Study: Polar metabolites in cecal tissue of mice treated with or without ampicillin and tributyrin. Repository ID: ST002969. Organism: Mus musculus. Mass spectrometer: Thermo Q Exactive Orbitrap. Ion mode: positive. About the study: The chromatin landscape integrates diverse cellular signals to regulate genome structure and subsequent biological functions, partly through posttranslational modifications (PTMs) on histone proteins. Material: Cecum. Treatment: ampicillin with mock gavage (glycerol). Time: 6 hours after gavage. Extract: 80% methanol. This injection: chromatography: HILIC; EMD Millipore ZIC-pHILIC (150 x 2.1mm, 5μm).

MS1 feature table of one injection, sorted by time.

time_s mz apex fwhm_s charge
1029 529.987 1.7e5 18 -
1029 529.187 1.5e5 18 1
1029 570.999 1.4e5 15 1
1029 478.179 8.5e4 15 1
1029 627.949 7.0e4 16 1
1031 545.959 1.4e5 16 1
1032 269.142 8.9e4 15 -
1033 792.227 1.9e5 16 1
1034 239.139 7.7e5 167 -
1034 134.081 5.8e5 169 1
1034 291.130 4.9e5 17 1
1034 262.140 3.9e5 22 1
1034 290.146 3.7e5 20 -
1034 298.114 1.5e5 13 -
1034 289.114 1.2e5 19 -
1034 334.124 7.8e4 35 -
1036 422.036 6.6e5 17 1
1036 100.076 6.4e5 192 -
1036 114.091 4.6e5 9 -
1036 135.101 3.1e5 187 -
1036 655.276 1.4e5 19 1
1038 405.009 6.2e5 17 1
1038 106.086 2.3e5 13 -
1038 304.161 1.1e5 20 -
1038 97.028 1.0e5 7 -
1038 589.045 2.7e5 19 1
1038 809.012 2.1e5 15 1
1038 567.063 2.1e5 17 1
1040 213.094 7.3e4 118 -
1040 261.200 7.1e4 19 -
1040 605.018 1.7e5 19 1
1040 768.068 9.2e4 15 1
1040 560.182 8.0e4 15 1
1041 152.057 1.3e5 13 -
1042 557.613 1.8e5 17 2
1042 710.507 1.6e5 30 -
1043 260.197 6.5e5 21 -
1043 366.097 8.1e4 13 -
1043 132.088 7.2e4 36 -
1044 439.156 2.8e5 25 -
1044 621.194 1.5e5 28 2
1045 244.191 1.3e5 171 -
1045 228.050 1.1e5 15 -
1046 709.935 7.1e5 28 -
1046 710.078 6.6e5 30 -
1046 709.792 4.8e5 28 1
1046 710.364 3.1e5 30 -
1046 709.649 2.1e5 27 1
1046 621.319 2.1e5 25 -
1047 323.145 9.6e4 19 -
1048 710.221 5.0e5 28 -
1048 828.089 3.5e5 32 3
1048 827.923 2.5e5 31 3
1048 621.445 1.8e5 28 -
1049 288.075 7.3e4 17 -
1049 612.181 1.9e5 17 1
1049 621.570 1.7e5 30 -
1049 827.756 9.9e4 31 -
1049 621.068 7.1e4 30 -
1051 276.196 4.9e5 175 -
1051 328.594 2.5e5 15 -
1051 72.979 1.9e5 21 -
1051 103.086 8.6e4 140 -
1053 105.074 3.6e5 131 1
1053 61.040 3.4e5 48 -
1053 372.545 2.6e5 13 2
1053 177.051 1.7e5 14 -
1053 319.113 1.7e5 15 1
1053 84.044 1.6e5 14 -
1053 100.039 9.4e4 169 -
1053 538.084 8.4e4 15 -
1055 114.091 4.3e5 25 -
1055 348.070 2.2e5 19 1
1055 243.074 1.6e5 35 -
1055 270.072 1.2e5 15 -
1055 124.096 7.3e4 15 -
1055 248.187 7.1e4 23 -
1055 519.179 7.2e4 64 -
1057 123.594 6.0e5 15 -
1057 278.063 1.5e5 15 -
1057 283.019 1.3e5 12 -
1057 243.027 1.1e5 14 -
1057 225.016 8.4e4 14 -
1057 226.180 7.7e4 171 -
1059 189.135 5.3e5 25 -
1059 319.150 3.1e5 23 1
1059 261.037 3.1e5 15 -
1059 247.178 1.2e5 23 -
1059 253.122 1.1e5 124 -
1059 277.199 1.0e5 131 -
1059 186.124 8.4e4 35 -
1059 377.166 8.3e4 17 -
1059 142.948 7.0e4 44 -
1063 349.135 8.4e5 16 1
1066 120.065 3.3e5 19 -
1066 187.000 2.5e5 21 -
1066 320.109 2.3e5 17 -
1066 349.160 1.3e5 23 -
1066 404.025 9.3e4 15 -
1066 282.064 8.6e4 17 -
1066 305.098 7.6e4 14 -
1066 290.098 7.0e4 21 -
1067 667.228 7.6e4 17 1
1067 657.235 7.3e4 25 1
1068 222.061 4.2e5 15 1
1068 242.990 2.8e5 17 1
1068 227.016 1.5e5 17 -
1069 851.264 6.6e5 17 1
1069 867.238 3.0e5 17 1
1069 600.262 9.7e4 15 1
1069 767.115 8.5e4 19 2
1070 216.632 2.0e5 19 -
1070 301.043 1.2e5 17 -
1072 285.069 1.1e5 15 -
1073 655.170 1.8e5 13 1
1074 114.091 4.1e5 49 -
1074 306.093 9.5e4 15 -
1074 376.171 7.7e4 23 -
1075 768.080 1.2e5 17 1
1075 566.195 7.9e4 15 1
1076 291.082 4.9e5 13 1
1076 329.038 3.0e5 13 -
1076 167.013 1.3e5 92 -
1076 283.601 1.3e5 17 2
1076 548.089 1.9e5 15 2
1078 260.148 3.8e5 17 2
1078 234.077 2.7e5 50 -
1078 134.045 2.4e5 17 -
1078 313.064 1.2e5 15 -
1078 61.059 1.0e5 43 -
1078 645.131 3.1e5 15 1
1080 249.072 5.3e5 13 1
1080 130.086 3.5e5 175 -
1080 330.093 3.4e5 15 1
1080 104.107 3.1e5 38 -
1080 151.035 2.8e5 95 -
1080 323.069 1.0e5 15 2
1080 195.088 7.3e4 131 -
1082 340.081 1.4e5 15 -
1082 173.128 1.0e5 13 -
1082 372.216 7.5e4 15 -
1082 98.096 7.0e4 13 -
1082 516.156 8.5e4 21 1
1084 271.143 1.6e5 32 -
1084 483.219 3.3e5 13 1
1086 238.038 1.8e5 17 -
1086 493.200 9.5e4 19 1
1088 175.144 4.7e5 19 1
1088 295.999 1.4e5 17 -
1088 188.139 1.3e5 21 -
1088 61.053 1.0e5 49 -
1088 635.141 7.9e5 9 1
1088 515.208 1.2e5 20 1
1089 162.126 7.4e4 24 -
1090 444.031 3.2e5 17 1
1090 697.063 1.9e5 11 1
1090 590.089 1.8e5 15 1
1090 673.097 1.8e5 13 1
1090 453.208 1.6e5 11 1
1091 72.081 3.2e5 22 -
1091 147.113 1.6e5 22 -
1093 346.047 1.7e5 11 -
1093 115.063 9.7e4 61 -
1093 711.052 1.4e5 11 1
1095 277.095 2.6e5 16 -
1095 232.165 7.3e4 22 -
1095 689.070 8.4e5 17 1
1095 657.148 7.4e5 15 1
1095 555.123 9.8e4 9 -
1097 308.081 6.8e5 15 2
1097 209.069 3.1e5 13 1
1097 150.112 1.3e5 250 -
1097 347.121 7.4e4 9 -
1097 727.026 7.0e5 11 1
1097 484.116 6.9e5 15 1
1097 764.981 3.0e5 13 1
1097 695.104 1.1e5 15 -
1097 538.127 1.1e5 15 1
1097 550.126 8.7e4 15 -
1097 669.079 7.1e4 16 -
1099 199.084 2.9e5 11 -
1099 222.029 1.4e5 13 -
1099 332.162 9.8e4 53 1
1099 484.975 4.5e5 17 1
1099 502.002 2.2e5 17 1
1099 803.939 7.7e4 13 -
1101 547.130 2.3e5 7 1
1102 72.980 1.7e5 22 -
1103 802.937 2.3e5 13 -
1103 522.931 1.6e5 17 1
1103 804.936 1.2e5 13 1
1104 232.040 2.2e5 40 1
1104 152.022 1.5e5 45 -
1104 156.042 1.4e5 40 -
1110 90.055 7.0e5 19 -
1110 115.086 1.4e5 72 -
1112 174.886 4.0e5 13 -
1112 212.842 3.9e5 13 -
1112 86.060 2.5e5 42 -
1114 133.097 6.3e5 27 -
